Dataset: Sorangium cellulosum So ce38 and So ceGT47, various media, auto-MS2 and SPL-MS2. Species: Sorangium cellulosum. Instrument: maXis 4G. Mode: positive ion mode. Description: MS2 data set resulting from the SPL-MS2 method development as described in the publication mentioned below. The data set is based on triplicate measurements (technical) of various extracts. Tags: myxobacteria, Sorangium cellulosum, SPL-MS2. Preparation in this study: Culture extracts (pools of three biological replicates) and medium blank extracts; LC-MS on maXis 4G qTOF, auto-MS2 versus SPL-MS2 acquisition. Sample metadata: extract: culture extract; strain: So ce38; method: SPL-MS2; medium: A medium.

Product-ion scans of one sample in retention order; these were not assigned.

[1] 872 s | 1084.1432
m/z 491.327 I 1052
m/z 492.330 I 445
m/z 509.335 I 366
m/z 535.318 I 355
m/z 553.327 I 10000
m/z 554.332 I 4666
m/z 555.333 I 1127

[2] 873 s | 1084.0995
m/z 491.327 I 1157
m/z 492.330 I 571
m/z 535.316 I 504
m/z 536.318 I 325
m/z 553.327 I 10000
m/z 554.330 I 4438
m/z 555.335 I 756

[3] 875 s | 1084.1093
m/z 491.327 I 1033
m/z 492.331 I 526
m/z 509.336 I 476
m/z 535.316 I 826
m/z 536.320 I 306
m/z 553.328 I 10000
m/z 554.332 I 4153
m/z 555.335 I 876

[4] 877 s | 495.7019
m/z 183.116 I 5362
m/z 194.108 I 4636
m/z 195.117 I 4886
m/z 197.132 I 5171
m/z 207.116 I 7631
m/z 209.132 I 6903
m/z 211.149 I 5676
m/z 221.132 I 7412
m/z 223.147 I 4510
m/z 225.164 I 6970
m/z 233.132 I 7631
m/z 235.148 I 8796
m/z 236.152 I 4289
m/z 245.132 I 6779
m/z 247.146 I 10000
m/z 249.163 I 5076
m/z 259.147 I 5894
m/z 261.164 I 7093
m/z 277.194 I 4510
m/z 287.181 I 5043
m/z 301.195 I 6841
m/z 342.235 I 5109

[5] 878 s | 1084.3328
m/z 491.327 I 1371
m/z 492.331 I 565
m/z 509.337 I 491
m/z 535.316 I 901
m/z 536.319 I 323
m/z 553.328 I 10000
m/z 554.331 I 4202
m/z 555.333 I 1009

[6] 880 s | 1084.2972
m/z 491.327 I 1801
m/z 492.330 I 800
m/z 509.336 I 473
m/z 535.315 I 922
m/z 536.319 I 654
m/z 553.328 I 10000
m/z 554.331 I 4175
m/z 555.334 I 1415

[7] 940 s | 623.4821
m/z 282.279 I 759
m/z 325.268 I 640
m/z 623.484 I 10000

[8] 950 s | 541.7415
m/z 200.131 I 1228
m/z 336.259 I 1117
m/z 337.264 I 10000
m/z 338.265 I 3302
m/z 349.262 I 1069

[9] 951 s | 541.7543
m/z 200.131 I 1263
m/z 336.261 I 370
m/z 337.263 I 10000
m/z 338.266 I 1496
m/z 349.267 I 544
m/z 359.243 I 399
m/z 372.231 I 370

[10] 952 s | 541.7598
m/z 200.130 I 1131
m/z 205.195 I 500
m/z 314.274 I 394
m/z 331.282 I 313
m/z 337.263 I 10000
m/z 338.267 I 2680
m/z 339.270 I 371
m/z 353.266 I 544
m/z 524.384 I 380

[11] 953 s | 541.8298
m/z 199.123 I 336
m/z 200.130 I 853
m/z 205.195 I 559
m/z 337.263 I 10000
m/z 338.266 I 1910
m/z 339.272 I 342

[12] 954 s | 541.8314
m/z 199.122 I 308
m/z 200.131 I 1193
m/z 205.196 I 361
m/z 337.263 I 10000
m/z 338.266 I 2649

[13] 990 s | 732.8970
m/z 266.247 I 1545
m/z 287.273 I 1294
m/z 304.298 I 2281
m/z 305.302 I 1052
m/z 337.274 I 1840
m/z 362.305 I 1620
m/z 363.309 I 1746
m/z 475.413 I 1136
m/z 552.509 I 1914
m/z 553.515 I 1893
m/z 559.506 I 3154
m/z 560.510 I 2766
m/z 561.518 I 1946
m/z 570.525 I 3386
m/z 571.526 I 2113
m/z 573.487 I 1367
m/z 588.532 I 10000
m/z 589.536 I 5635
m/z 590.541 I 2135
m/z 591.497 I 3606
m/z 592.502 I 1483
m/z 660.531 I 2366

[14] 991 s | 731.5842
m/z 302.282 I 864
m/z 304.299 I 1982
m/z 305.302 I 1400
m/z 308.258 I 844
m/z 362.305 I 2017
m/z 363.307 I 1279
m/z 552.514 I 2190
m/z 553.517 I 804
m/z 559.504 I 2686
m/z 561.522 I 1119
m/z 569.513 I 1179
m/z 570.522 I 5405
m/z 571.525 I 2103
m/z 587.521 I 2291
m/z 588.533 I 10000
m/z 589.535 I 5229
m/z 590.541 I 1721
m/z 591.495 I 2197
m/z 592.497 I 1072
m/z 660.533 I 1949
m/z 711.543 I 1065
m/z 729.552 I 891

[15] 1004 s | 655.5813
m/z 279.268 I 620
m/z 315.164 I 357
m/z 339.286 I 10000
m/z 340.290 I 2876
m/z 395.256 I 317
m/z 617.489 I 1066
m/z 618.491 I 314
m/z 650.509 I 311

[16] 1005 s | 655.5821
m/z 279.267 I 584
m/z 313.168 I 342
m/z 315.160 I 433
m/z 339.286 I 10000
m/z 340.290 I 1830
m/z 341.293 I 369
m/z 395.254 I 543
m/z 511.496 I 367
m/z 617.486 I 1675
m/z 618.491 I 317

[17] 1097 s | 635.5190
m/z 269.283 I 1724
m/z 270.287 I 558
m/z 285.279 I 811
m/z 309.281 I 442
m/z 495.517 I 435
m/z 593.486 I 1810
m/z 594.492 I 500
m/z 613.538 I 550
m/z 622.516 I 1796
m/z 623.518 I 565
m/z 624.525 I 391
m/z 635.520 I 10000

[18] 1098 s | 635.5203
m/z 241.254 I 329
m/z 269.283 I 1584
m/z 270.287 I 431
m/z 285.280 I 528
m/z 309.278 I 356
m/z 310.310 I 296
m/z 383.254 I 485
m/z 591.464 I 312
m/z 593.489 I 1266
m/z 594.491 I 404
m/z 622.515 I 1040
m/z 623.517 I 442
m/z 635.520 I 10000

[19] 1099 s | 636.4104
m/z 269.283 I 6378
m/z 270.286 I 3291
m/z 285.278 I 3620
m/z 383.255 I 2839
m/z 384.260 I 2428
m/z 495.513 I 2222
m/z 593.489 I 10000
m/z 594.494 I 4730
m/z 613.536 I 2469
m/z 622.517 I 8681

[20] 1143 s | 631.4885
m/z 499.507 I 507
m/z 601.940 I 392
m/z 618.762 I 514
m/z 622.515 I 571
m/z 623.517 I 364
m/z 631.488 I 10000

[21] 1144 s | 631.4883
m/z 337.272 I 901
m/z 499.503 I 432
m/z 521.493 I 403
m/z 525.522 I 447
m/z 576.529 I 425
m/z 599.504 I 425
m/z 622.517 I 1180
m/z 623.514 I 469
m/z 631.489 I 10000

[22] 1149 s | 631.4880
m/z 263.238 I 612
m/z 337.273 I 1958
m/z 599.501 I 1104
m/z 622.516 I 919
m/z 631.489 I 10000

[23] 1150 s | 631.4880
m/z 269.285 I 474
m/z 337.272 I 2313
m/z 338.276 I 636
m/z 521.491 I 355
m/z 599.501 I 1129
m/z 617.514 I 486
m/z 622.515 I 923
m/z 623.517 I 374
m/z 628.462 I 324
m/z 631.490 I 10000

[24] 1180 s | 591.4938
m/z 491.402 I 416
m/z 591.494 I 10000

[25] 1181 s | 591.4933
m/z 591.493 I 10000
